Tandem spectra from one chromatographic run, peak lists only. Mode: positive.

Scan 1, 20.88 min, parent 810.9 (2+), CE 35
msms <- data.frame(mass = c(665.8, 666.5, 679.8, 680.6, 722.6, 723.7, 727.9, 736.6, 737.4, 788.2, 793.2, 794.1, 994.4, 1065.6, 1164.6, 1165.6, 1221.6, 1222.7),
  I = c(102, 105, 366, 312, 172, 79, 47, 999, 171, 150, 46, 46, 50, 94, 174, 125, 97, 78))

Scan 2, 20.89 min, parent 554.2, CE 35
msms <- data.frame(mass = c(177.1, 251.2, 325.2, 343.0, 367.1, 369.0, 501.1, 518.3, 519.1, 535.1, 535.7, 536.5, 542.4),
  I = c(540, 32, 31, 104, 71, 76, 30, 45, 232, 83, 33, 999, 35))

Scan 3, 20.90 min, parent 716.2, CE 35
msms <- data.frame(mass = c(221.2, 249.1, 263.2, 279.1, 305.2, 383.2, 401.2, 402.6, 403.3, 409.0, 415.0, 427.1, 433.1, 457.0, 497.1, 649.1, 650.6, 662.7),
  I = c(174, 93, 239, 149, 95, 143, 138, 125, 162, 406, 152, 335, 170, 119, 105, 302, 999, 114))

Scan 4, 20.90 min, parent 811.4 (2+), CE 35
msms <- data.frame(mass = c(665.8, 666.5, 679.9, 680.6, 722.4, 723.1, 727.6, 736.4, 737.1, 738.1, 788.2, 789.2, 793.2, 794.2, 1065.5, 1164.5, 1165.6, 1221.6),
  I = c(115, 141, 590, 551, 123, 124, 92, 982, 999, 95, 307, 82, 118, 106, 135, 327, 215, 145))

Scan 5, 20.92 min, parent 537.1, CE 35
msms <- data.frame(mass = c(177.0, 287.1, 325.1, 343.1, 355.1, 369.1, 501.1, 519.0),
  I = c(999, 36, 31, 128, 34, 109, 95, 263))

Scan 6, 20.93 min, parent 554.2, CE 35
msms <- data.frame(mass = c(177.1, 325.2, 343.2, 360.8, 367.1, 368.7, 369.3, 385.1, 390.2, 407.4, 501.2, 517.6, 518.6, 519.2, 534.3, 535.1, 536.1, 536.8),
  I = c(809, 67, 80, 55, 181, 83, 50, 61, 31, 39, 110, 44, 136, 203, 46, 114, 406, 999))

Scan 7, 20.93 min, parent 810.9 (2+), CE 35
msms <- data.frame(mass = c(666.2, 680.1, 681.1, 722.3, 722.9, 728.0, 736.4, 737.1, 738.1, 788.2, 793.1, 794.2, 1065.5, 1066.7, 1164.5, 1165.5, 1221.6, 1222.6),
  I = c(247, 855, 183, 81, 218, 129, 930, 999, 80, 279, 115, 81, 152, 85, 350, 184, 135, 88))

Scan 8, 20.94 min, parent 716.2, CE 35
msms <- data.frame(mass = c(209.0, 221.0, 263.2, 279.0, 287.3, 331.3, 391.0, 401.2, 403.1, 408.4, 409.2, 415.3, 427.0, 433.2, 628.0, 649.3, 650.5, 698.1),
  I = c(149, 252, 132, 110, 113, 141, 103, 190, 215, 89, 791, 152, 129, 232, 129, 136, 999, 127))

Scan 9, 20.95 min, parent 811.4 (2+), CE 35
msms <- data.frame(mass = c(666.1, 667.2, 680.1, 681.1, 722.7, 723.6, 727.7, 736.6, 737.6, 788.1, 793.3, 1065.5, 1066.6, 1164.7, 1165.6, 1166.7, 1221.6, 1222.7),
  I = c(165, 34, 545, 94, 156, 63, 44, 999, 196, 161, 103, 63, 46, 163, 89, 38, 97, 54))

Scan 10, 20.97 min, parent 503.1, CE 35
msms <- data.frame(mass = c(255.1, 256.1),
  I = c(999, 123))

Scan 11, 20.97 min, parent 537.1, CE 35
msms <- data.frame(mass = c(177.1, 287.1, 325.1, 343.1, 368.9, 501.3, 519.1),
  I = c(999, 76, 48, 151, 89, 57, 216))

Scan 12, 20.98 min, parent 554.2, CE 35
msms <- data.frame(mass = c(177.2, 343.1, 360.9, 367.0, 367.9, 368.9, 501.2, 518.5, 519.2, 534.8, 535.8, 536.6),
  I = c(640, 77, 41, 38, 45, 69, 101, 102, 196, 59, 186, 999))

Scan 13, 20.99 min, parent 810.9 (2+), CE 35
msms <- data.frame(mass = c(666.1, 680.1, 681.1, 722.5, 723.1, 727.8, 736.6, 737.6, 788.1, 789.1, 793.7, 994.5, 1065.6, 1066.6, 1164.6, 1165.6, 1221.6, 1222.7),
  I = c(130, 613, 113, 96, 86, 54, 999, 182, 195, 37, 72, 42, 99, 51, 226, 99, 104, 67))

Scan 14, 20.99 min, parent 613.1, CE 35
msms <- data.frame(mass = c(181.2, 192.1, 207.2, 397.1, 398.3, 399.3, 400.6, 414.4, 415.1, 448.3, 449.3, 450.3, 579.3, 594.9),
  I = c(166, 34, 999, 290, 112, 144, 40, 38, 93, 45, 102, 242, 114, 312))

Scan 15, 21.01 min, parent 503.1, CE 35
msms <- data.frame(mass = c(255.2, 256.2),
  I = c(999, 111))

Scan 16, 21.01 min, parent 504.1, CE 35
msms <- data.frame(mass = c(255.2, 256.1),
  I = c(999, 156))

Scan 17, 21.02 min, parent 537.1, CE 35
msms <- data.frame(mass = c(177.1, 287.2, 325.2, 343.0, 368.9, 501.3, 518.4, 519.2),
  I = c(999, 142, 31, 120, 67, 60, 71, 171))

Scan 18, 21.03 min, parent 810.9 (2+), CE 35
msms <- data.frame(mass = c(308.2, 665.9, 666.6, 680.1, 681.2, 722.5, 723.2, 727.7, 736.6, 737.6, 788.1, 793.2, 1065.5, 1066.5, 1164.6, 1165.6, 1221.5, 1222.6),
  I = c(43, 121, 99, 679, 119, 131, 94, 52, 999, 210, 172, 80, 84, 66, 190, 124, 83, 89))

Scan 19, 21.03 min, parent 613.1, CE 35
msms <- data.frame(mass = c(181.1, 192.1, 196.1, 207.2, 366.4, 367.3, 370.2, 390.9, 397.2, 398.3, 399.3, 415.0, 448.3, 449.3, 450.4, 553.2, 579.5, 594.8),
  I = c(387, 69, 60, 999, 54, 69, 65, 76, 522, 252, 335, 174, 117, 241, 308, 65, 148, 540))

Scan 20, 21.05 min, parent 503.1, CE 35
msms <- data.frame(mass = c(255.2, 256.2),
  I = c(999, 109))

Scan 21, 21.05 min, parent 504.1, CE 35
msms <- data.frame(mass = c(255.1, 256.2),
  I = c(999, 139))

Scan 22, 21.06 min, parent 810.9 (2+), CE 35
msms <- data.frame(mass = c(666.1, 680.1, 681.2, 722.5, 723.2, 727.6, 736.6, 737.5, 788.1, 792.9, 995.5, 1065.7, 1066.5, 1164.5, 1165.5, 1221.6, 1222.6, 1223.7),
  I = c(282, 550, 82, 135, 76, 72, 999, 263, 225, 34, 34, 50, 47, 159, 102, 93, 81, 35))

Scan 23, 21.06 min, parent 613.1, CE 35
msms <- data.frame(mass = c(181.2, 207.2, 235.3, 365.4, 366.4, 367.2, 397.2, 398.3, 399.2, 415.1, 437.4, 438.3, 448.5, 449.4, 450.3, 451.3, 579.4, 595.1),
  I = c(292, 999, 66, 68, 90, 75, 626, 288, 498, 265, 72, 144, 139, 221, 438, 128, 294, 457))

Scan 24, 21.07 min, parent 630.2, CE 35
msms <- data.frame(mass = c(181.2, 267.1, 371.8, 397.2, 414.4, 415.1, 416.3, 420.6, 445.2, 553.0, 594.9, 596.0, 600.8, 610.4, 611.6, 612.6),
  I = c(239, 39, 32, 537, 96, 482, 84, 44, 37, 95, 999, 38, 32, 47, 40, 649))

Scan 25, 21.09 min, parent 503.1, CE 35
msms <- data.frame(mass = c(255.1, 256.1),
  I = c(999, 114))

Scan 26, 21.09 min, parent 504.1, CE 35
msms <- data.frame(mass = c(255.2, 256.2),
  I = c(999, 154))

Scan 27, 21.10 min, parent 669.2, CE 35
msms <- data.frame(mass = c(219.2, 233.2, 249.3, 251.3, 263.2, 267.1, 479.2, 496.6, 497.2, 510.3, 511.3, 514.6, 529.2, 632.3, 633.1, 635.3, 636.3, 650.8),
  I = c(76, 226, 999, 381, 122, 296, 60, 114, 402, 305, 216, 55, 332, 66, 84, 214, 107, 170))

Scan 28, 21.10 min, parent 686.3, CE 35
msms <- data.frame(mass = c(233.1, 249.3, 250.3, 251.2, 263.2, 267.1, 479.2, 497.1, 529.1),
  I = c(91, 999, 32, 190, 42, 146, 38, 282, 180))

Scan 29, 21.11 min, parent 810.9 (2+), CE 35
msms <- data.frame(mass = c(665.8, 666.6, 680.1, 681.2, 722.6, 723.6, 727.8, 736.6, 737.6, 787.9, 788.6, 793.2, 1065.5, 1066.6, 1164.6, 1165.6, 1221.7, 1222.7),
  I = c(120, 88, 579, 110, 169, 43, 59, 999, 164, 85, 76, 89, 72, 48, 206, 92, 88, 67))

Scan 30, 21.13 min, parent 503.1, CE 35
msms <- data.frame(mass = c(255.1, 256.1),
  I = c(999, 127))

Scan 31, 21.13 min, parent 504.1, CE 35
msms <- data.frame(mass = c(255.1, 256.1),
  I = c(999, 156))

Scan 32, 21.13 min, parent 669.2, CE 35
msms <- data.frame(mass = c(219.2, 233.3, 249.1, 251.3, 263.2, 267.2, 357.2, 478.9, 497.2, 510.2, 511.1, 515.1, 529.3, 632.9, 635.3, 636.3, 637.2, 650.9),
  I = c(79, 306, 999, 297, 147, 174, 52, 61, 302, 175, 170, 47, 253, 78, 319, 164, 56, 125))

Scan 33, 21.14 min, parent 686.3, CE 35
msms <- data.frame(mass = c(219.1, 233.3, 249.1, 251.1, 263.1, 267.1, 479.2, 497.2, 511.1, 529.2),
  I = c(33, 79, 999, 160, 33, 143, 40, 230, 40, 124))

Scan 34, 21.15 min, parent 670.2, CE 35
msms <- data.frame(mass = c(219.1, 233.3, 249.2, 250.2, 251.2, 263.3, 267.0, 479.3, 497.0, 498.2, 511.0, 514.9, 529.2, 530.3, 597.2, 615.0, 636.3, 651.0),
  I = c(74, 173, 999, 59, 254, 99, 269, 53, 425, 83, 129, 82, 210, 45, 65, 72, 112, 90))

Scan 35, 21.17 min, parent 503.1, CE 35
msms <- data.frame(mass = c(255.1, 256.1),
  I = c(999, 140))

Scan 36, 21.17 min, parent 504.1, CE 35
msms <- data.frame(mass = c(255.1, 256.2),
  I = c(999, 152))

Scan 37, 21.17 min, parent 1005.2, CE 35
msms <- data.frame(mass = c(503.1),
  I = c(999))

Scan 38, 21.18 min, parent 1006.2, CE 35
msms <- data.frame(mass = c(503.1),
  I = c(999))

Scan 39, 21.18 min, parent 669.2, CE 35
msms <- data.frame(mass = c(219.1, 233.3, 249.2, 251.2, 263.2, 267.0, 452.2, 478.1, 479.2, 496.3, 497.1, 510.2, 511.2, 529.2, 631.1, 635.4, 636.3, 651.0),
  I = c(62, 365, 999, 289, 73, 308, 64, 90, 140, 73, 353, 559, 177, 380, 127, 564, 454, 101))

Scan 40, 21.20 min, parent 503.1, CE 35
msms <- data.frame(mass = c(255.1, 256.2),
  I = c(999, 127))

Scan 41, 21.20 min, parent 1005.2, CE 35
msms <- data.frame(mass = c(503.1),
  I = c(999))

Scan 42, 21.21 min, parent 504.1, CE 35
msms <- data.frame(mass = c(255.1, 256.1),
  I = c(999, 151))

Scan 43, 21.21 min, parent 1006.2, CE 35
msms <- data.frame(mass = c(503.1),
  I = c(999))

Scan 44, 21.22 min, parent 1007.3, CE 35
msms <- data.frame(mass = c(503.1, 504.0),
  I = c(999, 230))

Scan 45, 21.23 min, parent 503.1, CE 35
msms <- data.frame(mass = c(255.2, 256.1),
  I = c(999, 124))

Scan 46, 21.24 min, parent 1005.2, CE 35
msms <- data.frame(mass = c(503.2),
  I = c(999))

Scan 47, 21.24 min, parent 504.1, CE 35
msms <- data.frame(mass = c(255.1, 256.2),
  I = c(999, 146))

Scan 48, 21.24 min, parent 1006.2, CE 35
msms <- data.frame(mass = c(503.1, 504.1),
  I = c(999, 44))

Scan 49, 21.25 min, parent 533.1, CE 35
msms <- data.frame(mass = c(285.1, 286.1),
  I = c(999, 135))

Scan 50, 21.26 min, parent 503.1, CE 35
msms <- data.frame(mass = c(255.1, 256.2),
  I = c(999, 125))

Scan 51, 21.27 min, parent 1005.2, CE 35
msms <- data.frame(mass = c(503.2),
  I = c(999))

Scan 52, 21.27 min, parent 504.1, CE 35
msms <- data.frame(mass = c(255.2, 256.1),
  I = c(999, 144))

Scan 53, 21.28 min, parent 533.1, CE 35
msms <- data.frame(mass = c(285.1, 286.2),
  I = c(999, 130))

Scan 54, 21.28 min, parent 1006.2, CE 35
msms <- data.frame(mass = c(503.1, 504.1),
  I = c(999, 51))

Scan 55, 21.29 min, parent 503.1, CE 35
msms <- data.frame(mass = c(255.1, 256.2),
  I = c(999, 125))

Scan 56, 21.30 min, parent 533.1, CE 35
msms <- data.frame(mass = c(285.1, 286.1),
  I = c(999, 144))

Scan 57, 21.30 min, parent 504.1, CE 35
msms <- data.frame(mass = c(255.1, 256.1),
  I = c(999, 153))

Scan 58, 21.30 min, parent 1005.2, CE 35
msms <- data.frame(mass = c(503.1),
  I = c(999))

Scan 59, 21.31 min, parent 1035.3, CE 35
msms <- data.frame(mass = c(503.2, 533.1, 1008.2),
  I = c(197, 999, 35))

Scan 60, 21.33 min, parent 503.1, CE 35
msms <- data.frame(mass = c(255.1, 256.2),
  I = c(999, 124))

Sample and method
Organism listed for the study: Glycine max
Instrument: LTQ-FT (Thermo Fisher Scientific)
Run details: tissue: green seed; organism: Glycine max; cultivar: Kamogawashichiri
Dataset: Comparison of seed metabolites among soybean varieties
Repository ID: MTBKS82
